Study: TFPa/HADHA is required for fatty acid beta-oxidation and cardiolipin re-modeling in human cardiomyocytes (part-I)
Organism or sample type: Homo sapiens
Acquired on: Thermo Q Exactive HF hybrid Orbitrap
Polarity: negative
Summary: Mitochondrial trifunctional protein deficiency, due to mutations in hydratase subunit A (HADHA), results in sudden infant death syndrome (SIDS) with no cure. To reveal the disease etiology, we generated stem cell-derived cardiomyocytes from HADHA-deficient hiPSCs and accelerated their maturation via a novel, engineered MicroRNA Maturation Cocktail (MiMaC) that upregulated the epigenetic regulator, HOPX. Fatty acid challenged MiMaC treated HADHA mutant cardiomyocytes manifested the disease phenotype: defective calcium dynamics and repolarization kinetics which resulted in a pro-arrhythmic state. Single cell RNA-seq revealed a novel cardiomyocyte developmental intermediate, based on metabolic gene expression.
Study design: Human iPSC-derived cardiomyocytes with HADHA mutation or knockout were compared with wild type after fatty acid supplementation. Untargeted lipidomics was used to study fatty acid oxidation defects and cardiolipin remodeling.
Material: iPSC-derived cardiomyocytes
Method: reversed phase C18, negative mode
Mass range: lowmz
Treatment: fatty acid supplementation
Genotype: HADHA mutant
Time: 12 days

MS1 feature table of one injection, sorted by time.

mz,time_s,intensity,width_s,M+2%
832.5504,341,3.2e5,5,-
187.8924,341,2.3e5,5,-
574.4978,341,2.0e5,3,-
750.1548,341,1.8e5,4,-
880.6451,341,1.8e5,5,-
935.5964,341,1.4e5,4,-
1083.8235,341,1.4e5,2,-
649.5050,342,2.6e5,5,-
750.1756,342,2.4e5,5,-
212.0220,342,2.8e5,5,-
395.3895,342,2.7e5,5,-
581.5270,342,1.4e5,5,-
584.5264,343,8.2e5,5,8
764.5834,343,4.9e5,4,12
212.0557,343,2.8e5,25,-
838.5991,343,2.7e5,4,-
304.2482,343,1.6e5,5,-
507.3782,343,2.3e5,3,-
832.6082,344,7.1e5,5,-
856.6082,344,1.1e6,5,19
828.6139,344,8.1e5,4,-
316.1040,344,3.7e5,26,-
814.5986,344,2.4e5,3,-
781.5634,344,1.4e5,2,-
214.0794,345,6.4e5,41,-
135.0347,345,1.8e5,27,-
194.1402,345,1.6e5,4,-
109.0394,345,3.1e5,10,-
144.0556,346,2.5e5,16,-
212.9260,346,1.6e5,4,-
107.0238,346,1.4e5,6,-
287.9945,346,2.6e5,7,-
164.0456,346,1.8e5,8,-
145.0508,346,1.6e5,4,-
208.3530,346,1.5e5,6,-
120.0555,347,3.1e5,15,-
661.5051,347,2.3e5,3,-
134.0348,347,2.3e5,6,-
642.5686,347,1.4e5,3,-
566.5155,347,1.3e5,3,-
127.0001,347,6.7e5,15,-
344.1354,347,5.8e5,14,-
605.4792,347,1.6e5,3,-
493.3597,347,1.6e5,8,-
420.3229,347,1.4e5,7,-
896.6398,348,8.5e5,5,25
212.1279,348,5.7e5,2,-
118.0398,348,3.8e5,14,-
882.6242,348,3.3e5,3,-
142.0399,348,1.6e5,8,-
202.9868,348,1.4e5,8,-
302.0886,348,2.2e5,6,-
121.0395,348,1.8e5,5,-
697.5626,348,1.5e5,3,-
450.3154,349,3.0e5,8,-
132.0555,349,2.4e5,10,-
840.6148,349,2.4e5,3,-
538.5209,349,2.0e5,3,-
288.0308,349,1.7e5,7,-
294.1794,349,1.6e5,8,-
212.0522,349,1.5e5,4,-
212.0933,349,2.7e5,16,-
149.1315,349,2.1e5,4,-
683.5474,349,1.6e5,3,-
768.5194,349,1.5e5,2,-
854.6290,350,8.5e5,4,-
134.8935,350,7.1e5,2,-
115.9194,350,6.0e5,11,-
574.4978,350,3.7e5,3,-
152.6354,350,3.4e5,3,-
800.4557,350,3.3e5,3,-
782.5327,350,3.1e5,3,-
101.9325,350,2.9e5,8,-
651.5333,350,2.5e5,1,-
119.0238,350,2.4e5,8,-
635.5373,350,2.1e5,5,-
136.8906,350,2.0e5,3,-
175.3833,350,1.9e5,4,-
152.6393,350,1.8e5,3,-
156.9800,350,1.6e5,6,-
816.6144,350,1.6e5,2,-
152.8864,350,1.4e5,3,-
690.5360,350,1.4e5,2,-
601.5169,350,7.5e5,2,-
830.6286,350,6.5e5,4,-
175.1322,350,4.4e5,5,-
175.1370,350,2.2e5,5,-
393.2850,350,1.9e5,3,-
118.0034,350,1.7e5,12,-
329.1912,350,1.6e5,5,-
1188.7544,350,1.4e5,2,-
369.2406,350,1.4e5,2,-
700.8731,350,1.4e5,3,-
738.5459,352,3.7e5,7,-
623.4896,352,3.2e5,5,-
890.6404,352,3.2e5,4,-
730.5401,352,2.7e5,5,-
212.0489,352,1.6e5,13,-
592.5316,352,1.5e5,3,-
212.0652,352,9.2e5,64,-
850.4709,352,5.4e5,5,-
116.9273,352,4.7e5,6,-
832.5493,352,4.5e5,5,-
394.2630,352,4.5e5,6,-
325.1842,352,3.8e5,7,-
139.0059,352,3.8e5,19,-
813.5409,352,3.7e5,4,-
750.9409,352,2.5e5,4,-
311.1687,352,2.4e5,7,-
1187.7509,352,1.7e5,2,-
726.0459,352,1.3e5,2,-
212.0186,353,8.4e5,8,-
187.8870,353,7.6e5,4,-
750.1687,353,4.7e5,4,-
1082.8201,353,2.7e5,4,-
339.2000,353,1.6e5,7,-
187.6416,353,8.4e5,4,-
212.1278,353,5.9e5,6,-
212.0900,353,5.1e5,107,-
187.8924,353,4.4e5,4,-
750.9021,353,3.7e5,4,-
746.5141,353,2.3e5,3,-
935.5970,353,2.3e5,4,-
211.2279,353,1.9e5,5,-
744.9242,353,1.8e5,3,-
756.2291,353,1.8e5,3,-
212.0590,354,4.2e5,99,-
833.5528,354,2.7e5,4,-
198.0587,354,2.2e5,2,-
729.5563,354,2.5e5,9,-
699.5215,355,3.4e5,5,-
676.5262,355,2.3e5,4,-
304.2494,355,1.7e5,5,-
624.5580,355,1.6e5,5,-
896.6397,355,1.0e6,5,-
703.5483,355,6.2e5,4,-
134.8935,355,3.1e5,3,-
882.6243,355,2.9e5,4,-
649.5053,355,2.7e5,4,-
856.6084,355,2.5e5,3,-
501.4317,355,1.7e5,3,-
181.6364,355,1.5e5,4,-
803.6296,356,7.0e5,3,17
212.0933,356,2.6e5,5,-
844.6638,356,2.0e5,4,-
212.0521,356,1.4e5,3,-
743.6077,356,1.3e5,2,-
802.5767,358,3.8e5,6,-
212.0557,358,2.6e5,6,-
211.2285,358,2.0e5,5,-
212.9262,358,1.9e5,4,-
725.5375,358,1.8e5,3,-
902.6117,358,1.5e5,3,-
215.8983,359,1.6e5,12,-
212.0865,359,9.3e5,154,-
212.1319,360,8.6e5,8,-
214.0797,360,6.0e5,42,-
854.6295,360,4.1e5,4,-
855.6636,360,3.0e5,4,-
779.5794,360,2.9e5,5,-
304.2483,360,1.3e5,5,-
212.0200,361,8.2e5,10,-
844.6643,361,2.4e5,5,-
764.5608,361,8.5e5,6,-
212.0158,361,7.7e5,3,-
239.0953,361,1.4e5,4,-
599.4898,362,5.0e5,4,-
843.6609,362,4.6e5,5,-
606.5474,362,2.9e5,3,-
212.0933,362,2.7e5,24,-
211.6560,362,1.8e5,5,-
198.6429,362,1.7e5,4,-
171.1381,362,1.4e5,12,-
192.3899,362,1.3e5,4,-
192.1389,363,2.8e5,4,-
208.3530,363,1.6e5,16,-
304.2430,363,1.5e5,5,-
215.8958,363,1.5e5,9,-
192.1444,363,1.5e5,4,-
358.1512,363,1.2e6,86,-
212.1301,363,8.4e5,12,-
820.5886,363,3.7e5,4,43
383.1746,363,2.3e5,10,-
165.0399,364,9.6e5,3,-
464.3305,364,6.3e5,29,-
313.0786,364,5.6e5,4,10
714.5451,364,5.3e5,5,-
928.6275,364,2.0e5,6,-
850.5590,364,1.4e5,6,-
212.1331,365,7.0e5,2,-
223.0278,365,5.1e5,4,-
507.3745,365,3.3e5,27,-
298.1299,365,2.8e5,29,-
240.0585,365,2.7e5,3,-
241.0561,365,2.1e5,3,-
434.3385,365,2.0e5,13,-
114.9350,365,1.9e5,15,-
212.9248,365,1.8e5,6,-
253.2171,365,1.7e5,7,-
914.6117,365,1.4e5,8,-
858.6233,366,5.7e5,6,23
802.5769,366,1.5e5,3,-
403.3064,366,1.5e5,12,-
922.6555,366,1.3e5,3,-
582.5470,366,9.2e5,3,9
122.0347,366,1.8e5,14,-
145.0508,366,1.7e5,3,-
156.0557,366,1.4e5,5,-
345.1377,366,1.4e5,6,-
212.0158,367,7.2e5,8,-
568.5314,367,6.6e5,4,-
651.4768,367,1.4e5,4,-
842.6304,367,1.3e5,3,-
856.6442,367,4.3e5,3,-
800.5438,367,2.6e5,3,-
159.0665,367,1.7e5,5,-
820.6073,367,1.7e5,2,-
786.5287,367,1.3e5,2,-
818.5907,367,1.3e5,4,-
870.6241,368,1.9e5,4,-
212.0966,368,1.4e5,3,-
820.5483,368,1.5e5,3,-
178.0613,368,1.5e5,5,-
132.0555,369,2.4e5,17,-
212.0556,369,2.4e5,10,-
208.3500,369,1.4e5,8,-
611.4900,369,5.3e5,7,-
152.6354,369,3.5e5,4,-
116.0242,369,2.3e5,16,-
152.6393,369,1.9e5,4,-
835.5680,369,1.7e5,5,-
156.1393,369,5.5e5,3,-
844.6074,369,4.6e5,9,-
649.5536,369,4.3e5,3,-
826.5591,369,3.8e5,7,-
116.9273,369,3.5e5,8,-
156.1434,369,2.9e5,3,-
812.5442,369,2.7e5,6,-
156.3901,369,2.2e5,3,-
665.5479,369,1.8e5,3,-
624.8397,369,1.7e5,2,-
136.8906,369,1.6e5,6,-
871.6274,369,1.5e5,3,-
152.8864,369,1.4e5,3,-
188.1453,369,1.4e5,3,-
121.0283,370,1.6e5,6,-
186.1388,370,3.8e5,5,-
834.5644,370,2.6e5,7,-
188.1401,370,2.6e5,5,-
186.1441,370,2.2e5,5,-
880.6440,370,1.5e5,5,-
214.0805,371,5.6e5,4,-
814.6419,371,2.3e5,4,-
713.5368,371,2.1e5,5,-
211.2280,371,2.1e5,5,-
212.9277,371,1.7e5,3,-
782.5717,372,3.0e5,4,-
790.5981,372,1.9e5,6,-
186.3898,372,1.6e5,5,-
844.4804,372,1.5e5,3,-
215.8965,372,1.5e5,2,-
212.1276,373,4.9e5,5,-
697.4356,373,2.2e5,5,-
817.6171,373,2.0e5,5,-
114.9350,373,1.9e5,5,-
212.0968,373,1.5e5,8,-
684.4280,373,1.3e5,5,-
820.5871,374,8.3e5,5,11
297.2435,374,1.5e5,4,-
212.1310,375,8.3e5,3,-
127.0001,375,8.7e5,13,-
302.0886,375,3.3e5,41,-
627.4768,375,3.1e5,4,-
857.6772,375,2.1e5,4,-
831.6638,375,1.6e5,2,-
884.6378,375,1.5e5,2,-
889.7029,375,5.1e5,4,17
898.6555,375,3.1e5,6,-
171.0664,375,1.5e5,11,-
590.5521,375,1.5e5,3,-
653.5507,376,7.3e5,4,-
626.5293,376,7.2e5,3,-
804.6182,376,3.8e5,4,-
750.5428,376,3.6e5,6,-
842.6295,376,2.3e5,3,-
869.6476,376,1.7e5,4,-
875.6871,376,1.6e5,3,-
146.9649,376,2.1e5,4,-
882.6612,376,2.1e5,4,-
114.9350,376,1.8e5,3,-
368.2471,376,1.5e5,6,-
679.5667,376,1.4e5,4,-
118.0398,377,4.5e5,71,-
344.1354,377,1.0e6,53,-
794.5714,377,8.8e5,8,-
755.5797,377,5.3e5,5,-
816.6141,377,1.8e5,6,-
473.2825,377,1.6e5,10,-
379.2798,377,1.5e5,6,-
654.4962,377,1.4e5,3,-
843.6323,377,1.3e5,3,-
860.5801,378,6.7e5,5,-
212.1336,378,5.7e5,3,-
830.6292,378,4.1e5,5,-
662.5736,378,3.6e5,3,-
676.5897,378,3.2e5,4,-
846.5640,378,3.1e5,5,-
279.2328,378,2.4e5,27,-
653.4936,378,2.1e5,4,-
136.8905,378,2.0e5,4,-
282.2520,378,1.9e5,7,-
841.5772,378,1.8e5,11,-
311.1689,378,1.7e5,7,-
208.3500,378,1.6e5,7,-
836.5367,378,1.4e5,3,-
293.1759,380,8.7e5,82,-
134.8935,380,6.0e5,4,-
194.6440,380,4.2e5,4,-
861.5835,380,3.7e5,5,-
831.6310,380,3.4e5,4,-
325.1842,380,2.8e5,6,-
701.5379,380,2.7e5,4,-
878.5025,380,2.7e5,4,-
804.5920,380,2.5e5,7,-
879.5051,380,2.4e5,2,-
194.6497,380,2.3e5,4,-
687.5208,380,2.0e5,5,-
194.8948,380,1.9e5,4,-
339.2000,380,1.4e5,5,-
688.5893,380,2.3e5,4,-
212.0556,381,2.2e5,19,-
702.6049,381,2.1e5,5,-
689.5928,381,1.3e5,3,-
834.5648,382,1.7e5,5,-
212.1298,382,8.2e5,19,-
212.9259,382,1.8e5,4,-
626.5737,383,5.1e5,5,-
898.6557,383,7.3e5,4,17
612.5577,383,5.5e5,5,8
792.6142,383,5.4e5,4,8
1192.7960,383,3.7e5,4,23
609.5579,383,3.7e5,4,-
766.5768,383,3.5e5,4,-
623.5737,383,3.4e5,4,-
884.6401,383,3.3e5,4,10
1132.7747,383,1.4e5,4,-
1166.7801,384,2.8e5,4,-
602.5296,384,2.3e5,4,33
212.0507,384,1.6e5,6,-
629.5483,384,4.0e5,4,-
146.9649,384,2.9e5,6,-
627.5768,384,2.7e5,5,-
115.9195,385,6.1e5,20,-
394.2630,385,5.0e5,13,-
798.5940,385,1.7e5,3,-
727.5517,385,1.4e5,4,-
1106.7586,385,1.4e5,4,-
115.0752,385,1.3e5,3,-
127.0001,385,8.7e5,12,-
367.2440,385,6.2e5,11,41
116.9273,385,3.9e5,5,-
784.5488,385,2.5e5,4,-
819.6370,385,1.8e5,6,-
725.6063,385,1.7e5,3,-
818.6301,385,1.6e5,5,-
699.5904,385,1.6e5,4,-
770.5330,385,1.5e5,4,-
838.5597,385,1.4e5,6,-
832.6455,386,4.9e5,5,-
212.0967,386,1.6e5,13,-
156.9800,386,1.6e5,10,-
698.5871,386,1.6e5,3,-
114.9350,387,1.9e5,6,-
212.1343,387,4.8e5,1,-
369.1590,387,1.4e5,3,-
689.5370,388,5.5e5,5,18
796.5506,388,3.5e5,5,11
116.9273,388,3.1e5,6,-
828.4870,388,1.5e5,4,-
823.6060,388,1.4e5,5,-
813.5401,388,1.4e5,4,-
810.5643,388,7.3e5,4,13
182.1401,388,2.2e5,5,-
423.4208,388,1.4e5,3,-
688.5896,388,1.4e5,3,-
182.1452,388,1.3e5,5,-
142.0399,389,1.6e5,18,-
766.5766,390,5.0e5,6,-
134.8935,390,4.3e5,4,-
612.5576,390,4.1e5,5,-
878.5909,390,2.8e5,3,-
493.3591,390,2.6e5,20,-
627.5769,390,2.0e5,5,-
624.5578,390,1.9e5,4,-
626.5736,391,4.4e5,5,-
767.5807,391,2.1e5,6,-
638.5735,391,1.5e5,5,-
155.0703,392,1.4e5,28,-
886.6995,392,1.3e5,4,-
847.6456,392,2.6e5,7,-
